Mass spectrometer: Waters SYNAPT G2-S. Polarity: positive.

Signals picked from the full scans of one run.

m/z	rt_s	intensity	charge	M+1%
130.008	282	2.9e2	-	-
193.930	282	2.1e2	-	-
151.921	287	1.0e3	-	-
153.018	287	8.9e2	-	-
467.183	287	6.0e2	-	-
117.069	290	2.3e3	-	-
177.054	290	1.7e3	-	-
271.204	290	1.0e3	-	-
114.970	290	5.9e2	-	-
427.151	290	5.5e2	-	-
196.911	290	4.6e2	-	-
300.121	290	4.5e2	-	-
161.132	290	3.5e2	-	-
209.116	294	2.0e3	-	-
208.942	294	1.6e3	-	-
289.099	294	1.1e3	-	-
270.906	294	6.5e2	-	-
166.958	294	5.3e2	-	-
173.929	294	2.9e2	-	-
134.941	294	2.4e2	-	-
144.991	298	1.2e3	-	-
112.955	298	1.2e3	-	-
214.916	298	1.0e3	-	-
245.077	298	6.2e2	-	-
116.974	298	4.6e2	-	-
407.128	302	2.1e3	-	-
191.939	302	1.6e3	-	-
125.986	302	1.3e3	-	-
117.934	302	7.2e2	-	-
133.064	302	5.9e2	-	-
237.933	302	4.7e2	-	-
216.938	302	3.0e2	-	-
220.932	302	2.3e2	-	-
233.077	306	1.8e3	-	-
288.215	306	1.6e3	-	-
269.909	306	1.0e3	-	-
156.889	306	5.1e2	-	-
410.145	306	4.3e2	-	-
179.061	306	4.0e2	-	-
461.133	306	3.6e2	-	-
266.913	306	3.3e2	-	-
130.007	306	3.1e2	-	-
191.068	306	2.7e2	-	-
205.121	310	1.8e3	-	-
425.139	310	1.8e3	-	-
297.165	310	1.7e3	-	-
141.958	310	7.0e2	-	-
179.989	310	6.0e2	-	-
131.950	310	5.6e2	-	-
199.180	310	4.8e2	-	-
287.915	310	4.1e2	-	-
221.153	310	3.8e2	-	-
473.198	310	3.5e2	-	-
223.093	315	1.9e3	-	-
239.057	315	9.2e2	-	-
437.120	315	7.8e2	-	-
158.961	315	7.4e2	-	-
126.948	315	7.1e2	-	-
209.926	315	5.6e2	-	-
238.032	315	4.1e2	-	-
246.894	315	2.9e2	-	-
342.120	315	2.7e2	-	-
456.184	315	2.2e2	-	-
115.054	318	1.8e3	-	-
250.898	318	1.4e3	-	-
130.966	318	1.3e3	-	-
317.136	318	1.2e3	-	-
331.206	318	6.9e2	-	-
184.884	318	4.5e2	-	-
247.891	318	3.9e2	-	-
181.070	318	3.3e2	-	-
199.111	322	2.4e3	-	-
391.119	322	2.1e3	-	-
219.058	322	2.0e3	-	-
253.120	322	1.9e3	-	-
409.017	322	1.8e3	-	-
227.105	322	1.7e3	-	-
331.061	322	1.7e3	-	-
128.061	322	1.4e3	-	-
227.126	322	1.3e3	-	-
249.108	322	1.2e3	-	-
419.098	322	1.1e3	-	-
505.095	322	1.1e3	-	-
171.117	322	1.1e3	-	-
167.973	322	9.6e2	-	-
309.109	322	9.5e2	-	-
305.183	322	9.1e2	-	-
512.103	322	7.9e2	-	-
455.080	322	7.8e2	-	-
341.135	322	6.9e2	-	-
213.126	322	6.3e2	-	-
291.118	322	5.8e2	-	-
179.916	322	4.2e2	-	-
113.939	322	3.5e2	-	-
116.950	322	2.2e2	-	-
295.151	326	1.9e3	-	-
247.094	326	1.7e3	-	-
218.927	326	1.1e3	-	-
195.134	326	8.4e2	-	-
286.918	326	7.6e2	-	-
182.057	326	5.4e2	-	-
227.883	326	4.8e2	-	-
309.080	326	3.4e2	-	-
373.143	330	2.8e2	-	-
142.965	335	8.1e2	-	-
125.095	338	1.8e3	-	-
324.120	338	5.3e2	-	-
163.075	343	2.2e3	-	-
149.059	343	9.6e2	-	-
152.985	343	7.1e2	-	-
467.184	350	1.7e3	-	-
440.163	350	1.7e3	-	-
449.137	350	1.0e3	-	-
183.116	350	8.3e2	-	-
114.066	350	4.5e2	-	-
214.985	355	1.4e3	-	-
383.128	355	8.0e2	-	-
117.959	355	5.1e2	-	-
427.153	358	1.9e3	-	-
401.173	358	1.7e3	-	-
157.101	363	2.1e3	-	-
229.140	363	2.1e3	-	-
471.216	363	2.0e3	-	-
429.169	367	2.3e3	-	-
217.031	367	2.2e3	-	-
221.115	367	1.5e3	-	-
161.095	367	1.4e3	-	-
235.094	367	9.2e2	-	-
185.114	367	5.8e2	-	-
187.147	371	1.6e3	-	-
109.101	371	1.3e3	-	-
447.162	371	1.1e3	-	-
209.115	371	9.0e2	-	-
471.183	371	8.2e2	-	-
307.151	371	7.4e2	-	-
414.266	371	6.9e2	-	-
141.069	375	2.1e3	-	-
235.130	375	2.1e3	-	-
281.171	375	2.0e3	-	-
372.271	375	1.6e3	-	-
107.085	375	1.6e3	-	-
163.111	375	1.3e3	-	-
261.145	375	1.1e3	-	-
324.180	375	1.1e3	-	-
219.136	375	1.0e3	-	-
139.111	379	2.1e3	-	-
493.163	379	2.0e3	-	-
322.198	379	1.8e3	-	-
383.164	379	1.7e3	-	-
327.141	379	1.5e3	-	-
171.117	379	1.5e3	-	-
283.150	379	1.4e3	-	-
221.152	379	1.4e3	-	-
393.221	379	1.3e3	-	-
239.161	379	1.0e3	-	-
335.146	379	9.1e2	-	-
211.147	379	8.4e2	-	-
197.132	379	7.4e2	-	-
169.100	379	7.0e2	-	-
249.109	383	2.2e3	-	-
305.184	383	1.9e3	-	-
130.050	383	1.3e3	-	-
305.171	383	1.1e3	-	-
427.190	383	1.1e3	-	-
277.106	383	1.0e3	-	-
203.142	383	8.9e2	-	-
551.239	383	8.5e2	-	-
363.176	383	6.1e2	-	-
355.134	383	5.3e2	-	-
451.154	387	2.2e3	-	-
509.269	387	1.9e3	-	-
463.188	387	1.6e3	-	-
395.203	387	1.6e3	-	-
353.191	387	1.3e3	-	-
333.166	387	1.1e3	-	-
497.196	387	8.6e2	-	-
249.145	387	8.3e2	-	-
291.193	387	8.1e2	-	-
245.151	392	2.2e3	-	-
531.215	392	1.9e3	-	-
479.183	392	1.5e3	-	-
339.175	392	1.3e3	-	-
135.116	392	1.3e3	-	-
247.167	392	1.2e3	-	-
337.159	392	1.2e3	-	-
395.237	392	1.1e3	-	-
329.155	392	1.0e3	-	-
275.198	392	8.5e2	-	-
333.203	392	8.3e2	-	-
303.154	392	7.7e2	-	-
189.162	395	2.0e3	-	-
553.256	395	1.8e3	-	-
375.136	395	1.7e3	-	-
489.172	395	1.6e3	-	-
381.186	395	1.1e3	-	-
347.181	395	8.6e2	-	-
555.272	395	6.6e2	-	-
263.161	400	1.2e3	-	-
207.099	400	7.9e2	-	-
175.147	400	7.8e2	-	-
195.087	400	5.3e2	-	-
321.165	404	2.3e3	-	-
337.249	404	2.3e3	-	-
217.157	404	2.0e3	-	-
215.104	404	1.9e3	-	-
521.266	404	1.9e3	-	-
173.131	404	1.3e3	-	-
451.223	404	9.9e2	-	-
465.206	407	1.8e3	-	-
213.145	407	1.4e3	-	-
425.211	407	1.4e3	-	-
379.207	407	8.8e2	-	-
265.176	412	1.4e3	-	-
551.245	412	1.1e3	-	-
199.179	412	8.5e2	-	-
249.182	412	8.0e2	-	-
195.136	412	6.2e2	-	-
477.245	412	5.1e2	-	-
223.131	416	1.5e3	-	-
409.216	416	1.4e3	-	-
344.185	416	1.2e3	-	-
507.214	416	9.8e2	-	-
125.986	416	7.9e2	-	-
181.051	416	5.4e2	-	-
371.177	416	5.3e2	-	-
232.996	421	1.9e3	-	-
523.247	421	1.5e3	-	-
199.147	421	1.4e3	-	-
517.236	421	1.3e3	-	-
215.178	421	7.5e2	-	-
525.259	421	5.9e2	-	-
196.974	421	5.0e2	-	-
439.085	424	2.2e3	-	-
309.164	424	1.5e3	-	-
377.226	424	1.3e3	-	-
141.018	424	1.1e3	-	-
435.232	424	1.1e3	-	-
481.144	424	1.1e3	-	-
220.067	424	1.0e3	-	-
331.186	424	7.5e2	-	-
152.985	424	7.2e2	-	-
373.196	424	4.7e2	-	-
337.197	424	4.4e2	-	-
273.146	429	2.0e3	-	-
289.175	429	1.8e3	-	-
170.996	429	1.4e3	-	-
203.142	429	1.3e3	-	-
519.250	429	1.3e3	-	-
515.222	429	7.9e2	-	-
403.103	433	1.6e3	-	-
409.119	433	1.2e3	-	-
339.266	433	9.7e2	-	-
414.266	433	5.6e2	-	-
443.221	436	1.8e3	-	-
455.220	436	9.7e2	-	-
383.164	436	5.7e2	-	-
271.186	441	2.3e3	-	-
469.236	441	1.8e3	-	-
319.187	441	1.1e3	-	-
291.154	441	7.4e2	-	-
419.201	444	1.8e3	-	-
201.954	444	3.6e2	-	-
195.087	444	3.5e2	-	-
405.220	449	1.6e3	-	-
214.916	449	4.0e2	-	-
102.954	449	3.6e2	-	-
220.933	449	3.5e2	-	-
493.271	453	2.1e3	-	-
115.963	453	1.3e3	-	-
537.297	453	1.1e3	-	-
352.251	453	4.3e2	-	-
420.187	453	3.4e2	-	-
357.201	453	2.9e2	-	-
110.008	453	2.7e2	-	-
207.109	453	2.4e2	-	-
317.134	457	1.3e3	-	-
141.983	457	1.1e3	-	-
433.177	457	4.5e2	-	-
288.921	457	4.4e2	-	-
333.200	457	4.1e2	-	-
423.233	457	4.1e2	-	-
449.361	457	2.9e2	-	-
497.267	457	2.5e2	-	-
361.231	457	2.0e2	-	-
133.974	457	1.8e2	-	-
367.205	461	1.1e3	-	-
351.255	461	9.8e2	-	-
491.257	461	6.3e2	-	-
339.155	461	1.8e2	-	-
293.170	464	1.1e3	-	-
421.218	464	9.4e2	-	-
663.331	464	2.8e2	-	-
258.277	469	2.2e3	-	-
385.175	469	1.6e3	1	21
117.959	469	7.1e2	-	-
235.168	469	5.5e2	-	-
126.959	469	4.8e2	-	-
359.216	469	3.4e2	-	-
215.887	469	1.5e2	-	-
239.160	472	1.7e3	-	-
259.166	472	9.2e2	-	-
119.085	477	2.3e3	-	-
279.097	477	1.3e3	-	-
105.070	477	1.1e3	-	-
285.202	477	6.8e2	-	-
414.268	477	6.8e2	-	-
349.179	477	2.8e2	-	-
351.211	481	1.2e3	-	-
253.139	481	1.1e3	-	-
149.059	481	9.8e2	-	-
165.989	481	3.9e2	-	-
311.124	481	3.9e2	-	-
224.029	481	2.4e2	-	-
124.964	485	1.1e3	-	-
283.184	485	4.0e2	-	-
249.181	489	1.4e3	-	-
436.342	489	1.1e3	1	28
286.307	489	1.0e3	-	-
367.243	489	3.7e2	-	-
156.041	489	3.6e2	-	-
301.159	489	2.8e2	-	-
132.055	489	2.7e2	-	-
259.093	489	2.2e2	-	-
218.106	489	2.2e2	-	-
325.197	492	9.2e2	-	-
339.212	492	3.9e2	-	-
261.180	492	2.9e2	-	-
258.148	492	1.9e2	-	-
315.192	497	1.6e3	-	-
133.063	497	1.1e3	-	-
321.201	497	9.8e2	1	19
100.510	497	5.1e2	-	-
427.132	497	4.3e2	-	-
278.902	497	3.2e2	-	-
100.956	500	1.4e3	-	-
329.207	500	6.7e2	-	-
235.130	500	3.3e2	-	-
247.168	500	2.3e2	-	-
360.359	505	1.9e3	-	-
291.191	505	4.0e2	-	-
102.954	505	3.1e2	-	-
331.206	505	3.0e2	-	-
262.113	505	1.9e2	-	-
263.196	509	1.3e3	-	-
293.207	509	8.8e2	-	-
289.149	509	7.1e2	-	-
383.180	509	5.9e2	-	-
267.155	509	5.6e2	-	-
300.883	509	5.6e2	-	-
383.307	509	5.2e2	-	-
133.974	509	2.2e2	-	-
163.074	513	1.1e3	-	-
379.242	513	6.2e2	-	-
213.110	513	3.2e2	-	-
174.089	513	3.0e2	-	-
178.122	513	2.9e2	-	-
289.175	513	2.3e2	-	-
313.232	517	2.3e3	-	-
385.177	517	7.8e2	-	-
357.259	517	5.9e2	-	-
277.175	517	5.6e2	-	-
242.845	517	5.1e2	-	-
305.206	517	2.4e2	-	-
207.172	517	2.3e2	-	-
309.163	517	2.0e2	-	-
143.958	517	2.0e2	-	-
517.329	520	1.9e3	-	-
561.356	520	1.4e3	-	-
219.173	520	8.8e2	-	-
473.306	520	5.4e2	-	-
508.378	520	5.4e2	-	-
181.071	520	4.2e2	-	-
207.109	520	3.6e2	-	-
221.161	520	3.1e2	-	-
282.279	520	2.7e2	-	-
290.075	520	1.8e2	-	-
277.212	525	1.6e3	-	-
149.022	525	1.5e3	-	-
319.222	525	5.5e2	-	-
162.101	525	2.5e2	-	-
595.346	528	5.9e2	-	-
322.863	528	5.3e2	-	-
349.231	533	1.0e3	-	-
122.095	533	6.9e2	-	-
295.187	533	6.8e2	-	-
315.173	533	3.5e2	-	-
218.108	533	2.8e2	-	-
311.217	537	2.3e3	-	-
283.223	537	2.3e3	-	-
327.248	537	1.4e3	-	-
678.468	537	8.9e2	-	-
321.234	537	6.9e2	-	-
226.156	537	5.0e2	-	-
833.741	537	2.7e2	-	-
321.201	537	2.6e2	-	-
291.227	541	1.7e3	-	-
550.426	541	1.3e3	1	32
345.234	541	1.3e3	-	-
551.497	541	7.6e2	-	-
566.884	541	4.9e2	-	-
